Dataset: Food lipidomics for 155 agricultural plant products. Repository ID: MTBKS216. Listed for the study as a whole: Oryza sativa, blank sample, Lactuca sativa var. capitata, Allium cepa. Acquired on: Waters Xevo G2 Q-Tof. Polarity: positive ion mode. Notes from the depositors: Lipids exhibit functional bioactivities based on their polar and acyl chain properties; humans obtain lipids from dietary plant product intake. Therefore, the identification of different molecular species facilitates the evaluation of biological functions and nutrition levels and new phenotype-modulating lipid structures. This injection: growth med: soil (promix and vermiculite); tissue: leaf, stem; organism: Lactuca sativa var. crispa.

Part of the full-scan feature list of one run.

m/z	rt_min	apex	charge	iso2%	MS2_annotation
279.159	1.30	6.6e3	-	-
281.165	1.31	1.8e3	1	-
209.079	1.31	2.5e3	1	-
518.321	1.39	2.6e3	1	-
999.802	1.41	2.5e3	-	-
999.553	1.42	2.1e3	2	-
518.327	1.42	2.1e3	-	-
318.299	1.50	3.8e3	1	-
497.309	1.50	3.5e3	1	-
409.272	1.50	2.9e3	1	-
995.799	1.56	1.9e3	-	-
297.082	1.56	3.2e3	1	19
537.301	1.58	6.0e3	1	-
583.413	1.58	2.8e3	-	-
353.267	1.59	1.8e4	1	4
532.345	1.59	1.0e4	1	5
261.220	1.59	2.4e3	-	-
1051.610	1.59	1.8e3	-	-
520.338	1.71	7.7e3	1	-
409.272	1.71	1.9e3	1	-
618.425	1.73	2.2e3	-	-
488.308	1.78	2.2e3	-	-
504.323	1.79	1.3e4	1	4
545.350	1.79	2.2e3	-	-
546.359	1.79	1.9e3	-	-
487.297	1.80	6.9e3	1	6
228.232	1.83	2.3e3	1	-
1326.741	1.83	2.0e3	3	-
995.803	1.84	1.8e4	-	-
995.554	1.84	1.4e4	2	-
996.303	1.84	9.9e3	-	-
995.302	1.84	6.5e3	-	-
618.426	1.87	2.0e3	-	-
618.419	1.89	1.8e3	-	-
496.338	1.91	7.5e3	1	6
1322.403	1.95	5.1e3	1	-
1321.408	1.95	2.3e3	3	-
991.804	1.96	1.4e4	1	-
991.555	1.96	1.3e4	2	-
992.305	1.96	7.0e3	1	-
991.303	1.96	6.1e3	-	-
243.210	1.97	2.5e3	-	-
353.267	1.99	3.0e4	1	3
375.254	1.99	1.0e4	1	-
261.221	1.99	9.1e3	1	-
370.295	1.99	5.4e3	-	-
243.212	1.99	2.3e3	-	-
619.431	2.04	1.1e4	1	-
618.426	2.04	9.6e3	-	-
888.523	2.07	2.2e3	1	-
336.326	2.08	2.7e3	1	-
324.288	2.08	4.2e3	-	-
259.205	2.08	1.8e3	-	-
463.130	2.09	3.1e3	-	-
371.101	2.09	2.9e3	1	-
223.064	2.09	2.2e3	-	-
297.082	2.10	2.4e3	-	-
464.130	2.10	1.9e3	-	-
445.119	2.10	2.2e3	1	23
770.463	2.11	1.7e3	1	-
566.379	2.17	1.3e5	1	7
383.315	2.17	7.5e3	1	-
352.320	2.17	2.2e3	1	-
704.482	2.24	3.8e3	1	10
263.238	2.26	1.2e4	1	2
245.228	2.26	4.7e3	1	-
315.252	2.28	4.7e4	1	-
263.236	2.28	1.9e4	1	1
355.283	2.28	1.6e4	-	-
337.272	2.28	8.7e3	1	-
372.310	2.28	5.3e3	1	-
814.521	2.31	3.6e3	1	-
1154.654	2.31	3.3e3	3	-
1155.982	2.31	3.0e3	-	-
726.475	2.34	1.1e4	1	-
646.459	2.34	5.3e3	-	-
731.432	2.34	4.8e3	1	-
772.472	2.34	4.2e3	1	10
529.388	2.34	2.8e3	1	-
647.460	2.35	3.7e3	-	-
256.264	2.36	1.1e4	1	-
702.468	2.37	5.2e3	1	-
826.521	2.39	6.3e3	1	14
660.422	2.39	2.8e3	1	-
619.431	2.39	1.8e3	-	-
784.474	2.42	7.3e3	1	-
371.101	2.43	3.7e3	1	45
680.485	2.43	2.2e3	1	12
638.435	2.47	4.4e3	-	-
331.284	2.48	7.2e3	-	-
1149.319	2.48	4.8e3	3	-
313.274	2.50	5.1e3	-	-
282.280	2.50	1.8e3	-	-
748.480	2.52	2.7e3	-	-
696.483	2.52	1.7e3	1	-
601.421	2.54	1.1e5	1	8	C40H57O4+
600.414	2.54	5.0e4	-	-
583.412	2.54	3.5e4	1	13
565.401	2.54	1.3e4	-	-
181.123	2.54	4.0e3	-	-
